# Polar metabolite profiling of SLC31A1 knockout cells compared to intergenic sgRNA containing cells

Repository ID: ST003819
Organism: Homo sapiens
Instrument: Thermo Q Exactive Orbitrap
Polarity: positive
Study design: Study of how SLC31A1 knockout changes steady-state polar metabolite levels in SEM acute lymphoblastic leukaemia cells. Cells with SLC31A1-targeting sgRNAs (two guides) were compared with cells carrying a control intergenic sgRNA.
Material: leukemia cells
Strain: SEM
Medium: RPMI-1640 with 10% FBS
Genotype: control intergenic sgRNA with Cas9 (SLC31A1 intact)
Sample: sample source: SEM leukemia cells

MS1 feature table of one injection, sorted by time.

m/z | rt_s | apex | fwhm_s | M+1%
217.104 | 213 | 1.2e5 | 15 | -
662.020 | 214 | 3.6e5 | 23 | 31
442.912 | 214 | 3.4e5 | 40 | -
175.054 | 214 | 2.2e5 | 32 | -
278.145 | 214 | 1.8e5 | 23 | -
103.086 | 215 | 8.4e5 | 9 | -
98.071 | 215 | 6.4e5 | 6 | -
894.849 | 215 | 5.4e5 | 24 | -
109.076 | 215 | 2.3e5 | 14 | -
913.846 | 215 | 1.8e5 | 21 | 51
242.113 | 215 | 1.7e5 | 23 | -
251.082 | 215 | 1.6e5 | 20 | -
268.118 | 215 | 1.6e5 | 17 | -
470.899 | 215 | 1.0e5 | 10 | -
263.069 | 215 | 1.0e5 | 14 | -
140.082 | 216 | 7.3e5 | 5 | -
137.082 | 216 | 7.2e5 | 5 | -
154.097 | 216 | 3.9e5 | 5 | -
163.098 | 216 | 3.9e5 | 6 | -
150.066 | 216 | 3.1e5 | 12 | -
173.092 | 216 | 2.6e5 | 46 | -
182.092 | 216 | 1.8e5 | 15 | -
149.082 | 216 | 1.7e5 | 7 | -
196.108 | 216 | 1.6e5 | 21 | -
218.102 | 216 | 1.5e5 | 38 | -
445.734 | 216 | 1.4e5 | 7 | -
219.098 | 216 | 1.4e5 | 18 | -
256.081 | 216 | 1.2e5 | 16 | -
314.179 | 216 | 1.2e5 | 9 | -
172.152 | 216 | 1.1e5 | 91 | -
124.076 | 216 | 1.1e5 | 15 | -
380.013 | 216 | 1.1e5 | 16 | -
109.040 | 218 | 3.0e5 | 12 | -
134.060 | 218 | 3.0e5 | 14 | -
315.070 | 218 | 1.3e5 | 33 | -
121.040 | 219 | 4.2e5 | 17 | -
600.060 | 219 | 3.7e5 | 32 | -
145.072 | 219 | 3.0e5 | 8 | -
97.652 | 219 | 1.5e5 | 14 | -
900.856 | 219 | 1.5e5 | 22 | -
191.048 | 219 | 1.4e5 | 5 | -
895.851 | 220 | 1.9e5 | 24 | -
205.064 | 221 | 1.2e5 | 28 | -
256.165 | 221 | 1.2e5 | 36 | -
116.045 | 221 | 1.1e5 | 9 | -
203.102 | 222 | 5.5e5 | 20 | -
116.071 | 222 | 2.4e5 | 21 | -
188.128 | 222 | 1.4e5 | 16 | -
467.910 | 223 | 9.9e5 | 31 | -
126.055 | 223 | 8.8e5 | 38 | -
150.055 | 223 | 4.6e5 | 7 | -
907.890 | 223 | 3.9e5 | 29 | 36
257.149 | 223 | 2.3e5 | 127 | -
878.914 | 223 | 1.3e5 | 16 | -
251.102 | 223 | 1.1e5 | 10 | -
85.076 | 224 | 1.1e6 | 3 | -
876.919 | 224 | 8.1e5 | 24 | -
103.086 | 224 | 6.3e5 | 7 | -
141.066 | 224 | 5.9e5 | 15 | -
453.932 | 224 | 3.8e5 | 29 | -
372.243 | 224 | 3.7e5 | 73 | -
145.072 | 224 | 3.2e5 | 8 | -
385.049 | 224 | 2.7e5 | 23 | -
491.959 | 224 | 2.7e5 | 23 | -
681.481 | 224 | 1.5e5 | 107 | -
174.076 | 226 | 6.0e5 | 18 | -
226.074 | 226 | 2.8e5 | 20 | -
119.090 | 226 | 2.3e5 | 162 | -
534.011 | 226 | 1.6e5 | 35 | -
132.102 | 226 | 1.3e5 | 22 | -
205.086 | 226 | 1.1e5 | 88 | -
150.112 | 227 | 7.5e5 | 15 | -
182.066 | 227 | 6.8e5 | 10 | -
97.102 | 227 | 3.0e5 | 25 | -
446.220 | 227 | 3.0e5 | 9 | -
131.034 | 227 | 2.9e5 | 9 | -
235.007 | 227 | 2.2e5 | 9 | -
171.110 | 227 | 1.5e5 | 9 | -
180.065 | 227 | 1.2e5 | 33 | -
139.039 | 227 | 1.1e5 | 10 | -
97.100 | 227 | 1.1e5 | 36 | -
905.892 | 228 | 9.7e5 | 29 | 45
216.086 | 228 | 5.4e5 | 13 | -
877.915 | 228 | 4.3e5 | 24 | -
474.009 | 228 | 3.6e5 | 33 | -
164.055 | 228 | 3.3e5 | 13 | -
242.066 | 228 | 1.4e5 | 28 | -
106.050 | 228 | 1.3e5 | 8 | -
166.050 | 228 | 1.2e5 | 26 | -
412.935 | 229 | 8.3e5 | 44 | -
523.955 | 229 | 5.4e5 | 32 | 27
150.055 | 229 | 5.3e5 | 11 | -
238.071 | 229 | 2.9e5 | 13 | -
896.846 | 229 | 2.3e5 | 23 | -
481.940 | 229 | 2.2e5 | 45 | -
212.955 | 229 | 1.8e5 | 22 | -
601.053 | 229 | 1.7e5 | 29 | -
132.065 | 229 | 1.6e5 | 23 | -
449.980 | 230 | 4.9e5 | 37 | -
234.133 | 230 | 3.8e5 | 28 | -
229.104 | 230 | 2.0e5 | 22 | -
568.051 | 230 | 1.7e5 | 9 | -
290.269 | 230 | 1.5e5 | 111 | -
367.995 | 230 | 1.5e5 | 13 | -
189.087 | 230 | 1.4e5 | 21 | -
186.149 | 230 | 1.1e5 | 25 | -
126.066 | 231 | 1.1e6 | 6 | -
163.098 | 231 | 8.0e5 | 8 | -
170.092 | 231 | 7.8e5 | 6 | -
152.082 | 231 | 7.3e5 | 5 | -
110.071 | 231 | 7.1e5 | 5 | -
156.077 | 231 | 6.8e5 | 6 | -
122.071 | 231 | 6.8e5 | 5 | -
138.066 | 231 | 6.0e5 | 5 | -
149.082 | 231 | 5.0e5 | 8 | -
202.108 | 231 | 4.8e5 | 7 | -
85.076 | 231 | 4.7e5 | 6 | -
153.077 | 231 | 4.4e5 | 7 | -
195.088 | 231 | 4.3e5 | 6 | -
182.092 | 231 | 4.0e5 | 7 | -
117.066 | 231 | 3.6e5 | 10 | -
232.118 | 231 | 3.6e5 | 8 | -
128.082 | 231 | 3.6e5 | 5 | -
168.113 | 231 | 3.5e5 | 9 | -
218.103 | 231 | 3.4e5 | 6 | -
123.055 | 231 | 3.3e5 | 16 | -
111.092 | 231 | 3.2e5 | 5 | -
114.066 | 231 | 2.8e5 | 10 | -
188.092 | 231 | 2.8e5 | 33 | -
129.066 | 231 | 2.8e5 | 5 | -
248.113 | 231 | 2.6e5 | 5 | -
148.087 | 231 | 2.5e5 | 3 | -
245.113 | 231 | 2.5e5 | 18 | -
135.066 | 231 | 2.3e5 | 5 | -
195.123 | 231 | 2.3e5 | 6 | -
208.097 | 231 | 1.9e5 | 10 | -
144.078 | 231 | 1.8e5 | 9 | -
230.103 | 231 | 1.7e5 | 11 | -
157.072 | 231 | 1.6e5 | 11 | -
234.098 | 231 | 1.6e5 | 6 | -
244.118 | 231 | 1.6e5 | 15 | -
126.074 | 231 | 1.5e5 | 17 | -
257.113 | 231 | 1.5e5 | 22 | -
135.055 | 231 | 1.3e5 | 5 | -
192.131 | 231 | 1.2e5 | 21 | -
454.925 | 231 | 1.1e5 | 10 | -
124.039 | 231 | 1.0e5 | 74 | -
231.097 | 233 | 8.9e5 | 22 | -
331.147 | 233 | 4.3e5 | 20 | -
385.168 | 233 | 3.4e5 | 24 | -
354.075 | 233 | 1.2e5 | 21 | -
140.107 | 234 | 8.2e5 | 23 | -
533.017 | 234 | 3.5e5 | 29 | -
229.118 | 234 | 2.6e5 | 22 | -
545.993 | 234 | 2.4e5 | 24 | -
369.002 | 234 | 1.6e5 | 20 | -
664.456 | 234 | 1.3e5 | 118 | -
525.952 | 234 | 1.2e5 | 26 | -
446.019 | 235 | 6.8e5 | 40 | -
150.076 | 235 | 4.9e5 | 29 | -
446.235 | 235 | 3.6e5 | 9 | -
228.093 | 235 | 2.2e5 | 17 | -
446.003 | 236 | 1.0e6 | 37 | 22
153.066 | 236 | 6.7e5 | 17 | -
422.976 | 236 | 3.3e5 | 44 | -
143.154 | 236 | 2.4e5 | 33 | -
212.055 | 236 | 2.3e5 | 21 | -
413.940 | 236 | 1.8e5 | 23 | -
228.086 | 236 | 1.7e5 | 18 | -
446.054 | 236 | 1.7e5 | 8 | -
846.903 | 237 | 6.4e5 | 17 | 33
446.221 | 237 | 3.8e5 | 11 | -
459.993 | 237 | 3.1e5 | 25 | -
450.973 | 237 | 2.7e5 | 22 | -
241.150 | 237 | 2.5e5 | 18 | -
246.097 | 237 | 1.3e5 | 11 | -
447.230 | 237 | 1.0e5 | 24 | -
294.054 | 238 | 5.3e5 | 121 | -
445.726 | 238 | 4.7e5 | 11 | 22
111.493 | 238 | 3.5e5 | 48 | -
175.082 | 238 | 2.4e5 | 11 | -
197.128 | 238 | 1.5e5 | 18 | -
502.004 | 238 | 1.3e5 | 16 | -
175.060 | 238 | 1.1e5 | 8 | -
428.951 | 239 | 8.0e5 | 38 | 16
215.055 | 239 | 3.4e5 | 15 | -
245.065 | 239 | 2.0e5 | 16 | -
190.071 | 239 | 1.3e5 | 16 | -
191.067 | 239 | 1.1e5 | 28 | -
215.102 | 241 | 6.3e5 | 24 | 12
445.719 | 241 | 3.9e5 | 26 | -
214.099 | 241 | 1.9e5 | 126 | -
289.137 | 241 | 1.5e5 | 20 | -
229.082 | 241 | 1.3e5 | 25 | -
85.076 | 242 | 6.0e5 | 6 | -
217.082 | 242 | 5.0e5 | 23 | -
214.071 | 242 | 3.2e5 | 34 | -
118.050 | 242 | 1.8e5 | 45 | -
197.056 | 242 | 1.3e5 | 13 | -
137.046 | 242 | 1.2e5 | 11 | -
